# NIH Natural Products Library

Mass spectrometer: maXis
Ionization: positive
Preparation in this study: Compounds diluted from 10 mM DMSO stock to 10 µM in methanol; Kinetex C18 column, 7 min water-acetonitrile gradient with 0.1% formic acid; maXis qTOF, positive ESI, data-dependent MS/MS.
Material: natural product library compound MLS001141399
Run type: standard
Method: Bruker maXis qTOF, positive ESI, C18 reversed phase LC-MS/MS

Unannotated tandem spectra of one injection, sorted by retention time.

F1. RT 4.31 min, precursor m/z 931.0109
137.0239 (7), 232.1128 (8), 269.0138 (6), 291.1631 (6), 297.8403 (8), 357.8804 (10), 469.1697 (31), 470.1819 (12), 470.2232 (8), 473.5677 (7), 482.3788 (6), 485.1463 (100), 485.4128 (6), 486.1537 (33), 487.1539 (32), 487.1991 (8), 488.1520 (7), 516.9004 (7), 700.0534 (9), 714.8757 (7), 768.8701 (9), 788.2565 (7)

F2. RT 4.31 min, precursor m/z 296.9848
105.0716 (28), 111.8844 (27), 120.0443 (68), 130.0262 (26), 132.0424 (28), 133.0437 (28), 141.8676 (40), 146.0275 (100), 147.0438 (29), 160.0416 (57), 187.0760 (29), 194.0875 (29), 206.0819 (28), 207.0717 (28), 215.0488 (30), 218.8951 (37), 223.0846 (59), 230.9257 (25), 234.0757 (32), 235.0969 (26), 250.0831 (26), 251.0882 (63)

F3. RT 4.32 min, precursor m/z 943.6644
172.1526 (29), 211.0921 (35), 226.9505 (26), 277.8830 (26), 305.0864 (42), 324.1187 (30), 333.8690 (33), 372.0618 (28), 374.9543 (35), 404.1114 (25), 434.0324 (27), 449.9444 (39), 469.1722 (100), 470.1828 (45), 470.2167 (40), 471.1720 (32), 486.1714 (23), 491.2085 (28), 583.0885 (23), 797.6659 (26), 807.9969 (29), 906.1472 (31)

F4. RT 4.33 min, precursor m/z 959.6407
187.0650 (26), 306.8968 (45), 329.2411 (49), 378.8259 (25), 435.3271 (31), 469.1800 (100), 470.1908 (43), 472.8313 (31), 495.8427 (24), 510.1574 (34), 512.2769 (28), 527.8398 (43), 530.8620 (36), 541.7856 (31), 584.1511 (43), 593.7047 (33), 652.0684 (26), 731.1813 (30), 759.8401 (36), 779.6797 (24), 803.2122 (28), 892.0395 (34)

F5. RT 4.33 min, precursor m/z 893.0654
189.1039 (37), 286.8625 (46), 320.2783 (40), 329.2267 (44), 334.1672 (36), 367.9884 (51), 424.0356 (43), 443.1606 (33), 444.1584 (73), 445.1529 (40), 445.2789 (42), 447.1119 (33), 447.1854 (100), 448.2014 (43), 449.2029 (32), 464.8760 (56), 469.1952 (43), 470.1865 (49), 536.8217 (34), 675.8478 (62), 742.6731 (40), 811.9109 (33)

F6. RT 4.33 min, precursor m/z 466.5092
101.0749 (33), 117.0649 (22), 119.8636 (20), 130.0664 (93), 131.0286 (22), 132.0811 (23), 156.9731 (24), 159.0957 (31), 163.0274 (23), 174.0799 (21), 187.0889 (20), 195.9161 (21), 211.0831 (100), 222.0896 (21), 252.0950 (21), 255.7485 (21), 267.1464 (22), 324.8931 (28), 374.0338 (31), 387.2863 (22), 410.3810 (38), 437.1769 (25)

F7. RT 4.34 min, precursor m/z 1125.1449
205.1372 (36), 208.0981 (29), 209.0812 (32), 347.0743 (40), 365.0544 (35), 469.1779 (100), 470.1519 (40), 470.1893 (34), 502.8206 (35), 507.1320 (29), 589.7492 (28), 642.4479 (33), 769.6258 (47), 803.4435 (36), 824.2408 (40), 857.0622 (46), 871.6495 (35), 917.0718 (58), 926.8314 (27), 938.9527 (41), 963.4500 (30), 963.5241 (28)

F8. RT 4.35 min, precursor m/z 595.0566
136.9446 (34), 143.0909 (60), 158.9516 (29), 174.0930 (85), 181.0463 (100), 189.1011 (47), 191.0905 (44), 192.9411 (48), 227.1064 (45), 254.1436 (54), 266.1389 (28), 313.1871 (50), 319.1785 (32), 348.1317 (38), 370.2021 (32), 416.2316 (37), 428.7246 (31), 434.1691 (32), 482.2778 (40), 547.1539 (35), 593.0306 (37), 593.2496 (37)

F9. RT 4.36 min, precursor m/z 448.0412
95.0855 (30), 133.8345 (27), 134.0556 (32), 147.0666 (48), 148.0730 (40), 162.0935 (27), 162.1999 (27), 171.0789 (27), 172.0794 (46), 174.0641 (29), 189.1005 (100), 190.1085 (43), 190.9228 (28), 191.1224 (48), 201.0889 (46), 206.0503 (27), 215.9368 (32), 277.1005 (31), 288.0063 (32), 340.8877 (32), 341.2332 (29), 399.3801 (33)

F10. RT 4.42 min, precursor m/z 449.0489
107.0823 (32), 134.0694 (43), 153.0209 (32), 171.0887 (24), 172.0689 (28), 189.1001 (100), 190.1041 (63), 201.0810 (32), 222.1340 (29), 227.1004 (35), 232.1247 (33), 250.9018 (25), 261.0367 (28), 312.1454 (27), 324.9037 (24), 341.2331 (30), 342.9669 (26), 366.9044 (42), 419.1765 (38), 421.1797 (23), 447.1915 (28), 447.2827 (54)

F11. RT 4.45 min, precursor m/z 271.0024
95.0505 (20), 97.0243 (19), 121.0277 (11), 122.0029 (5), 124.0149 (17), 131.0470 (21), 137.0563 (17), 152.0080 (38), 153.0208 (23), 158.9314 (17), 162.1365 (16), 167.0328 (100), 167.1648 (8), 168.0375 (31), 168.8959 (9), 194.9338 (16), 223.0871 (21)

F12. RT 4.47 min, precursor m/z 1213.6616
135.0043 (31), 261.1460 (27), 293.0829 (100), 294.0827 (42), 295.0881 (26), 296.0889 (24), 414.2645 (28), 443.1645 (16), 562.9599 (20), 651.1230 (19), 651.3466 (19), 783.6857 (17), 831.0138 (16), 911.3243 (20), 915.2037 (25), 924.1909 (27), 943.9902 (18), 961.2637 (27), 972.7444 (22), 987.9681 (20), 1004.3442 (22), 1149.5392 (18)
